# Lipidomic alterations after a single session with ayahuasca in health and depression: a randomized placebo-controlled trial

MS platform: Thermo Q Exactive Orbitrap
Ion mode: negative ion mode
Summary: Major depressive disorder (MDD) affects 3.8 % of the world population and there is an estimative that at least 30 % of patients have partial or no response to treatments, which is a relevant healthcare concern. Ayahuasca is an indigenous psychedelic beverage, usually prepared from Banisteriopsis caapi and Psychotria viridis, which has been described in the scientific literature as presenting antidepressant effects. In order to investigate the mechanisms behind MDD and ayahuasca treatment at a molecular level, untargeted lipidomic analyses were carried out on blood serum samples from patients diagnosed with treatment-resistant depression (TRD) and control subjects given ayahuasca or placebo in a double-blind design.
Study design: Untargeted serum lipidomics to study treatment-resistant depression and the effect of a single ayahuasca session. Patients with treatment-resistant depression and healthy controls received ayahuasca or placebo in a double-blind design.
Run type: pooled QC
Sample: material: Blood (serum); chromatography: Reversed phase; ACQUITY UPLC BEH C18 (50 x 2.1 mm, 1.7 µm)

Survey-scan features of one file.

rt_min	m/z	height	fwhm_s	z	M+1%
9.44	479.375	1.2e5	10	-	-
9.44	184.098	1.1e5	10	-	-
9.44	317.197	1.1e5	8	-	-
9.44	418.914	9.4e4	6	-	-
9.45	473.385	3.0e5	4	-	-
9.45	803.263	2.1e5	11	-	-
9.45	301.981	1.1e5	4	-	-
9.45	229.045	1.0e5	8	-	-
9.46	558.303	1.8e5	25	-	-
9.46	305.161	1.5e5	14	-	-
9.46	743.296	1.5e5	4	-	-
9.46	415.197	1.3e5	12	-	-
9.46	742.299	1.3e5	7	-	-
9.46	375.294	1.3e5	5	-	-
9.46	371.208	1.3e5	11	-	-
9.46	484.265	1.2e5	8	-	-
9.46	257.103	1.2e5	11	-	-
9.46	686.569	1.1e5	7	-	-
9.46	122.033	1.0e5	6	-	-
9.46	126.987	9.0e4	15	-	-
9.47	280.974	2.1e5	8	-	-
9.47	155.108	1.6e5	19	-	-
9.47	454.292	1.4e5	17	-	-
9.47	245.997	1.4e5	32	-	-
9.47	361.012	1.3e5	9	-	-
9.47	229.144	1.3e5	30	-	-
9.47	279.039	1.2e5	13	-	-
9.48	870.623	2.8e5	42	1	49
9.48	640.266	2.5e5	11	-	-
9.48	660.346	1.8e5	18	-	-
9.48	174.992	1.8e5	48	-	-
9.48	442.980	1.6e5	33	-	-
9.48	459.261	1.5e5	6	-	-
9.48	830.591	1.3e5	4	-	-
9.50	137.027	3.9e5	3	-	-
9.50	768.315	1.3e5	8	-	-
9.50	328.959	1.2e5	9	-	-
9.50	192.140	1.2e5	23	-	-
9.50	118.041	8.6e4	6	-	-
9.51	112.002	1.3e5	7	-	-
9.51	183.005	1.2e5	20	-	-
9.51	255.124	1.2e5	17	-	-
9.51	408.870	1.1e5	5	-	-
9.52	248.080	1.9e5	12	-	-
9.52	201.077	1.6e5	57	-	-
9.52	178.096	1.3e5	19	-	-
9.52	665.583	1.2e5	14	-	-
9.53	194.989	1.6e5	7	-	-
9.53	892.607	1.3e5	10	-	-
9.53	268.902	1.3e5	14	-	-
9.53	287.150	9.3e4	8	-	-
9.54	472.917	9.0e4	13	-	-
9.56	314.980	2.7e5	72	-	-
9.56	465.574	1.6e5	11	-	-
9.56	802.265	1.6e5	12	-	-
9.56	341.196	1.4e5	11	-	-
9.57	217.015	3.8e5	6	-	-
9.57	141.023	2.7e5	7	-	-
9.57	471.292	1.3e5	13	-	-
9.57	597.349	1.3e5	15	-	-
9.57	301.166	1.3e5	25	-	-
9.57	526.331	1.2e5	10	-	-
9.57	313.239	9.9e4	7	-	-
9.58	428.915	1.4e5	11	-	-
9.58	389.219	1.1e5	7	-	-
9.58	291.008	1.1e5	10	-	-
9.58	171.066	9.3e4	10	-	-
9.59	172.106	1.1e5	4	-	-
9.59	301.981	1.0e5	18	-	-
9.61	202.029	3.1e5	4	-	-
9.61	545.015	1.4e5	29	-	-
9.61	465.045	1.4e5	8	-	-
9.61	224.023	1.3e5	14	-	-
9.61	168.030	1.3e5	10	-	-
9.61	579.535	1.1e5	7	-	-
9.61	371.171	1.1e5	17	-	-
9.61	690.364	8.3e4	8	-	-
9.61	471.261	8.1e4	6	-	-
9.61	635.326	7.5e4	7	-	-
9.62	378.985	1.3e5	37	-	-
9.62	227.129	1.2e5	15	-	-
9.62	361.187	1.1e5	6	-	-
9.62	245.103	1.0e5	7	-	-
9.62	269.013	1.0e5	15	-	-
9.62	282.252	8.5e4	7	-	-
9.63	248.080	2.0e5	21	-	-
9.63	478.986	1.4e5	25	-	-
9.63	280.974	1.4e5	9	-	-
9.63	219.999	9.4e4	7	-	-
9.64	216.994	3.6e5	53	-	-
9.65	228.045	2.4e5	99	-	-
9.65	433.208	1.3e5	5	-	-
9.65	227.093	1.1e5	11	-	-
9.65	209.004	1.0e5	7	-	-
9.65	350.948	1.0e5	4	-	-
9.65	215.165	9.9e4	7	-	-
9.65	154.998	7.6e4	4	-	-
9.66	748.332	1.4e5	12	-	-
9.66	196.994	1.3e5	7	-	-
9.66	171.020	1.0e5	8	-	-
9.68	221.067	1.5e5	40	-	-
9.68	512.329	1.3e5	6	-	-
9.68	593.316	1.1e5	6	-	-
9.68	287.912	9.0e4	4	-	-
9.68	278.001	8.9e4	6	-	-
9.68	112.982	8.5e4	5	-	-
9.69	169.929	3.5e5	62	-	-
9.69	141.012	1.8e5	8	-	-
9.69	387.330	1.4e5	9	-	-
9.69	359.208	1.2e5	11	-	-
9.69	375.294	1.2e5	11	-	-
9.69	621.001	1.0e5	6	-	-
9.69	163.040	9.8e4	10	-	-
9.69	315.181	9.0e4	9	-	-
9.70	303.145	1.4e5	6	-	-
9.70	331.176	1.4e5	22	-	-
9.70	892.607	1.2e5	7	-	-
9.70	298.247	1.1e5	9	-	-
9.70	285.135	1.0e5	16	-	-
9.70	178.124	9.2e4	8	-	-
9.71	204.026	1.5e5	16	-	-
9.71	681.302	1.5e5	6	-	-
9.71	597.350	1.4e5	10	-	-
9.71	285.207	1.4e5	19	-	-
9.71	327.254	1.3e5	11	-	-
9.71	289.129	1.2e5	4	-	-
9.71	743.295	1.1e5	10	-	-
9.71	854.593	1.1e5	5	-	-
9.71	229.045	9.9e4	20	-	-
9.71	303.181	9.7e4	6	-	-
9.71	145.087	9.6e4	4	-	-
9.71	239.095	8.4e4	7	-	-
9.71	186.114	8.2e4	6	-	-
9.72	353.343	2.6e5	28	-	-
9.72	686.569	1.4e5	19	-	-
9.72	173.118	1.4e5	30	-	-
9.72	117.056	1.1e5	5	-	-
9.72	142.012	1.0e5	7	-	-
9.72	345.192	1.0e5	7	-	-
9.72	475.255	9.4e4	16	-	-
9.72	828.282	8.9e4	4	-	-
9.74	375.203	1.1e5	12	-	-
9.74	209.934	1.1e5	12	-	-
9.75	141.022	2.3e5	9	-	-
9.75	532.982	1.3e5	25	-	-
9.75	463.329	1.2e5	17	-	-
9.75	461.240	1.0e5	3	-	-
9.76	217.013	3.3e5	7	-	-
9.76	216.919	1.8e5	19	-	-
9.76	345.228	1.2e5	9	-	-
9.76	141.092	1.0e5	8	-	-
9.76	459.260	8.4e4	6	-	-
9.77	203.983	1.8e5	57	-	-
9.77	301.011	1.6e5	33	-	-
9.77	389.182	1.5e5	17	-	-
9.77	448.997	1.3e5	9	-	-
9.77	317.197	1.1e5	20	-	-
9.77	287.912	1.1e5	11	-	-
9.77	158.989	8.3e4	6	-	-
9.79	125.097	1.5e5	31	-	-
9.79	155.108	1.2e5	15	-	-
9.79	156.005	1.1e5	8	-	-
9.79	465.352	1.0e5	6	-	-
9.79	516.936	7.7e4	7	-	-
9.80	445.244	1.2e5	29	-	-
9.81	194.928	1.4e5	18	-	-
9.81	343.176	1.3e5	15	-	-
9.81	187.134	1.1e5	5	-	-
9.81	341.196	1.0e5	11	-	-
9.81	253.144	7.9e4	7	-	-
9.82	550.840	1.3e5	10	-	-
9.82	171.020	1.2e5	4	-	-
9.82	139.023	1.1e5	12	-	-
9.82	509.316	9.6e4	7	-	-
9.83	215.165	9.9e4	7	-	-
9.83	149.010	9.6e4	4	-	-
9.85	168.020	2.0e5	77	-	-
9.85	412.951	1.3e5	32	-	-
9.85	153.092	1.1e5	14	-	-
9.85	225.113	1.1e5	16	-	-
9.85	371.171	1.1e5	6	-	-
9.85	216.004	9.7e4	11	-	-
9.86	202.029	3.0e5	12	-	-
9.86	209.969	1.7e5	36	-	-
9.86	123.902	1.6e5	29	-	-
9.87	371.208	8.4e4	3	-	-
9.88	217.091	1.2e5	12	-	-
9.88	241.181	1.1e5	25	-	-
9.88	403.270	9.8e4	4	-	-
9.89	541.348	2.3e5	25	-	-
9.89	221.999	1.2e5	19	-	-
9.89	209.934	1.1e5	4	-	-
9.89	551.363	1.1e5	6	-	-
9.89	453.395	1.0e5	4	-	-
9.89	141.025	9.1e4	4	-	-
9.91	294.179	8.0e4	7	-	-
9.92	200.174	1.3e5	30	-	-
9.92	387.330	1.3e5	5	-	-
9.92	471.292	1.2e5	7	-	-
9.92	285.135	1.1e5	3	-	-
